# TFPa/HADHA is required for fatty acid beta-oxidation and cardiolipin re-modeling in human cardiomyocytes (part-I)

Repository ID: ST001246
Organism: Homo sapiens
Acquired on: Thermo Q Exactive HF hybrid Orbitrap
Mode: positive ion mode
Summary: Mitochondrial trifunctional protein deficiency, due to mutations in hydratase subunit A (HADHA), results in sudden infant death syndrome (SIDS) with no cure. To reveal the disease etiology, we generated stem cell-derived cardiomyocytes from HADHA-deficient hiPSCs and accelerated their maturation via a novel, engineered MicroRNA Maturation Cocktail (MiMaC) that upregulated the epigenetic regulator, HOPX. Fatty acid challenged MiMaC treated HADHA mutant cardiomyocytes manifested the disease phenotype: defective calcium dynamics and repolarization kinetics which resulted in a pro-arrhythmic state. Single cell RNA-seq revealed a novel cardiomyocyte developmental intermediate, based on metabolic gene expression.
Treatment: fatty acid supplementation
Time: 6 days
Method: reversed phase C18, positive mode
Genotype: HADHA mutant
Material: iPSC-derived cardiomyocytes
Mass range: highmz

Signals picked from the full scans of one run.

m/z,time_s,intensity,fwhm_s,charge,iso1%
1276.067,688,6.5e4,5,1,96
1852.652,688,4.0e5,4,1,133
1795.667,688,1.9e5,3,1,134
1821.682,688,1.6e5,3,1,121
1878.668,688,1.5e5,4,1,134
1769.651,688,1.3e5,3,1,125
1302.083,688,1.2e5,5,1,92
1748.591,688,1.2e5,3,1,128
1847.697,688,9.7e4,3,1,131
1328.099,688,7.0e4,5,-,-
1904.682,688,5.6e4,5,-,-
1873.714,688,4.6e4,3,1,114
1743.636,688,3.7e4,3,1,110
1249.351,688,8.1e4,3,2,117
1592.453,689,3.2e5,3,1,110
1644.484,689,1.9e5,3,1,119
1905.687,689,6.4e4,5,1,79
1670.498,689,6.0e4,6,1,119
1783.617,690,4.0e4,6,1,92
1782.611,690,3.7e4,6,-,-
1756.596,690,3.6e4,3,1,120
1574.442,693,6.4e4,3,1,107
1548.422,693,5.6e4,2,1,98
1611.185,693,3.3e4,1,1,117
1556.247,694,4.6e4,2,-,-
1459.386,694,4.4e4,1,-,-
1494.269,694,3.3e5,2,1,132
1504.298,694,1.3e5,1,1,94
1521.291,694,8.5e4,2,1,95
1420.338,694,6.9e4,2,-,-
1454.292,694,2.0e5,2,-,-
1437.104,694,2.0e5,2,1,52
1442.328,694,7.4e4,2,-,-
1452.290,695,3.7e5,7,1,108
1446.335,695,2.0e5,3,-,-
1447.364,695,1.7e5,2,1,69
1433.095,695,1.5e5,2,-,-
1499.290,695,1.0e5,3,-,-
1369.317,695,6.3e4,2,-,-
1367.462,695,1.6e5,1,-,-
1500.921,695,1.5e5,1,-,-
1877.707,696,2.2e5,2,1,150
1416.605,697,1.6e5,2,-,-
1432.092,697,4.2e5,4,-,-
1433.194,697,3.6e5,1,-,-
1436.101,697,2.9e5,6,-,-
1578.467,697,2.4e5,1,-,-
1433.635,697,2.4e5,4,-,-
1545.479,697,2.1e5,1,-,-
1418.595,697,1.2e5,1,-,-
1416.237,697,8.8e4,2,-,-
1499.860,697,2.3e5,2,-,-
1432.033,697,2.0e5,2,-,-
1500.933,697,2.0e5,2,-,-
1572.506,697,1.6e5,2,1,63
1787.130,697,1.1e5,4,2,152
1576.458,698,3.6e5,3,1,106
1795.488,698,3.2e5,1,1,113
1550.440,698,2.8e5,3,-,-
1437.104,698,2.6e5,2,-,-
1552.447,698,2.3e5,2,-,-
1546.488,698,1.9e5,1,1,65
1406.346,698,1.8e5,3,-,-
1436.143,698,1.5e5,1,-,-
1420.342,698,1.2e5,3,-,-
1794.486,698,1.1e5,3,-,-
1499.288,698,1.0e5,2,-,-
1455.290,698,9.1e4,7,-,-
1506.306,698,8.4e4,2,-,-
1551.439,699,2.9e5,4,-,-
1405.339,699,1.5e5,3,-,-
1437.529,699,1.4e5,2,-,-
1504.300,699,1.2e5,2,1,138
1421.356,699,6.6e4,1,-,-
1494.269,699,4.2e5,3,1,108
1521.292,699,1.0e5,2,1,81
1579.467,700,8.5e4,2,-,-
1602.468,700,4.0e4,2,-,-
1459.390,700,3.8e4,1,-,-
1410.303,700,9.1e4,3,1,99
1603.480,700,4.6e4,3,-,-
1488.342,701,3.4e4,2,1,102
1451.335,704,2.6e5,4,-,-
1445.376,704,9.1e4,4,1,107
1450.331,705,2.4e5,4,-,-
1452.344,705,1.4e5,5,-,-
1447.384,705,5.2e4,5,-,-
1453.349,706,6.8e4,5,-,-
1672.518,706,3.8e4,4,1,116
1441.347,707,1.1e5,4,1,39
1646.502,707,4.0e4,4,1,121
1674.527,707,3.4e4,4,1,72
1870.509,707,9.0e4,3,-,-
1874.507,708,3.9e4,3,1,55
1871.509,708,8.8e4,3,1,83
1868.509,708,3.8e4,3,1,172
1362.880,709,3.5e4,2,1,47
1362.380,709,4.8e4,2,-,-
1361.880,709,5.1e4,2,-,-
1217.947,712,5.1e4,3,1,76
1212.992,712,4.3e4,3,1,92
1945.529,713,6.6e4,2,-,-
1947.527,714,4.3e4,2,1,70
1946.527,714,6.1e4,2,-,-
1464.348,715,7.0e4,3,1,111
1492.381,715,1.1e5,2,1,118
1290.033,715,8.7e4,2,-,-
1487.426,715,4.2e4,2,1,117
1288.026,716,2.0e5,3,-,-
1283.071,716,2.6e5,2,1,94
1289.029,716,1.8e5,3,-,-
1461.408,716,4.4e4,2,1,113
1466.363,716,1.3e5,2,1,96
1438.330,716,3.5e4,3,1,100
1440.347,717,5.8e4,2,1,89
1489.224,718,1.3e5,2,1,109
1515.240,718,8.1e4,2,1,112
1463.209,719,7.3e4,2,1,92
1517.247,719,5.2e4,2,1,40
1494.172,719,4.1e4,2,1,122
1241.024,719,1.1e5,2,-,-
1243.031,719,4.5e4,2,-,-
1521.190,719,3.7e4,2,1,67
1242.027,719,1.0e5,2,-,-
1245.975,719,4.9e4,2,1,95
1264.028,723,5.8e4,2,1,120
1308.066,723,4.7e4,2,1,119
1351.133,724,3.7e5,2,1,105
1365.148,724,1.4e5,2,1,106
1224.930,724,4.0e4,9,1,96
1323.086,724,3.3e4,2,1,84
1517.254,724,6.4e4,2,1,116
1201.086,724,4.7e4,2,1,49
1491.239,724,4.2e4,2,1,105
1415.308,724,3.4e4,2,1,99
1261.176,728,1.0e5,2,1,96
1268.139,729,4.3e5,2,1,103
1246.162,729,1.1e5,2,1,95
1333.269,729,5.4e4,2,1,97
1225.107,729,4.9e4,4,1,84
1384.059,729,4.0e4,2,1,89
1252.125,729,3.3e4,3,-,-
1326.101,729,1.5e5,2,1,101
1284.115,729,6.7e4,2,1,101
1347.287,729,4.5e4,1,1,87
1290.197,729,4.1e4,2,1,112
1251.121,730,3.5e4,4,-,-
1275.213,730,3.4e4,3,1,98
1205.143,730,1.0e5,2,1,91
1341.015,730,4.5e4,10,-,-
1201.103,730,3.8e4,2,1,110
1227.120,731,4.8e4,4,1,86
1253.136,731,4.4e4,4,1,85
1219.155,732,1.2e5,4,-,-
1289.231,732,3.5e4,4,-,-
1334.185,732,4.0e4,1,1,89
1329.237,732,3.5e5,2,1,105
1220.157,732,1.1e5,3,1,49
1345.229,732,1.2e5,2,1,112
1501.406,732,6.0e4,2,-,-
1304.247,732,3.6e4,3,-,-
1501.907,733,4.8e4,2,1,66
1352.176,733,1.3e5,2,1,99
1479.140,733,5.8e4,2,1,121
1303.245,733,4.6e4,2,-,-
1502.405,733,4.1e4,2,1,35
1537.094,733,3.8e4,1,3,173
1314.223,733,3.1e5,1,1,118
1233.168,733,1.9e5,2,1,88
1415.340,733,1.3e5,2,1,98
1452.120,733,1.3e5,2,1,107
1510.077,733,9.0e4,2,1,126
1421.178,733,7.7e4,2,1,126
1570.036,733,7.3e4,1,1,99
1358.261,733,7.1e4,2,-,-
1537.916,733,6.2e4,1,2,116
1332.102,733,5.4e4,2,3,221
1262.181,733,5.2e4,1,-,-
1339.012,733,5.0e4,9,1,104
1538.919,733,4.4e4,1,1,62
1332.010,733,4.0e4,1,1,49
1628.002,733,3.8e4,2,1,74
1333.103,733,3.8e4,2,3,171
1401.327,733,1.4e5,2,1,100
1359.271,733,1.3e5,2,1,66
1387.314,733,7.8e4,2,1,100
1373.288,733,6.3e4,2,1,91
1277.094,733,5.6e4,9,1,38
1318.262,733,5.3e4,2,1,21
1229.137,733,4.9e4,2,1,83
1203.112,733,4.6e4,2,1,88
1539.093,733,4.5e4,1,1,46
1408.096,733,4.2e4,5,-,-
1538.101,733,4.1e4,2,3,177
1568.038,733,3.9e4,2,1,102
1247.183,734,1.7e5,2,1,88
1309.176,734,6.7e4,2,1,102
1255.147,734,4.2e4,2,-,-
1610.443,734,3.6e4,1,2,121
1397.299,736,2.4e5,2,1,110
1261.199,736,1.3e5,3,1,86
1413.294,736,8.5e4,2,1,110
1347.130,736,4.5e4,11,1,107
1503.264,736,4.4e4,14,1,124
1581.144,736,8.0e4,2,-,-
1391.182,736,7.4e4,12,1,57
1275.091,736,7.1e4,9,1,93
1429.344,736,4.9e4,1,1,33
1457.380,736,4.1e4,2,1,30
1455.373,736,3.7e4,2,-,-
1442.362,736,3.3e4,2,1,79
1483.407,736,7.5e4,2,1,122
1399.518,736,6.2e4,2,-,-
1461.215,736,4.4e4,4,-,-
1401.521,736,3.9e4,2,-,-
1462.225,736,3.6e5,2,1,104
1382.287,736,1.9e5,1,1,105
1275.213,736,1.2e5,2,1,100
1521.185,736,1.2e5,2,1,125
1390.180,736,1.0e5,12,-,-
1470.394,736,9.8e4,2,1,59
1329.234,736,9.1e4,2,1,116
1420.242,736,8.1e4,2,1,129
1582.145,736,7.7e4,2,1,63
1520.183,736,7.6e4,2,-,-
1399.110,736,6.7e4,2,1,91
1578.144,736,6.2e4,2,1,107
1489.247,736,5.4e4,2,1,128
1426.324,736,4.9e4,2,1,141
1456.376,736,4.9e4,2,-,-
1638.104,736,4.7e4,2,1,93
1441.356,736,3.7e4,2,-,-
1547.204,736,3.5e4,2,1,116
1945.520,736,3.4e4,1,1,82
1289.230,737,9.6e4,2,1,90
1400.521,737,3.9e4,1,-,-
1303.247,738,6.9e4,2,1,96
1465.359,738,5.6e4,2,1,121
1227.064,738,4.7e4,1,1,85
1373.256,739,6.8e4,2,1,119
1472.323,739,1.5e5,2,1,124
1530.290,739,6.4e4,2,1,115
1317.262,739,5.5e4,2,1,95
1220.157,739,4.3e4,2,-,-
1219.153,740,5.1e4,2,-,-
1397.300,740,5.4e4,2,1,119
1331.276,740,4.2e4,2,-,-
1411.215,741,3.6e4,5,-,-
1345.297,741,3.4e4,1,1,91
1328.114,741,1.3e5,2,1,101
1389.178,741,8.8e4,12,-,-
1440.240,741,8.1e4,2,1,101
1223.837,741,3.5e4,2,1,74
1535.439,741,3.5e5,2,1,126
1225.836,741,4.0e4,3,-,-
1412.223,741,3.9e4,6,-,-
1260.090,743,3.4e4,2,1,96
1603.503,744,4.5e4,2,1,124
1373.212,745,7.6e4,3,1,95
1735.530,749,4.8e4,2,1,123
1709.515,749,6.7e4,2,1,119
1527.434,750,3.7e4,2,1,120
1358.270,751,3.6e4,2,1,101
1595.497,752,7.9e4,2,1,118
1663.560,754,3.9e4,2,-,-
1665.568,754,3.3e4,2,1,46
1664.564,754,5.3e4,2,-,-
1501.347,755,2.0e5,2,1,117
1506.300,755,8.1e4,2,1,120
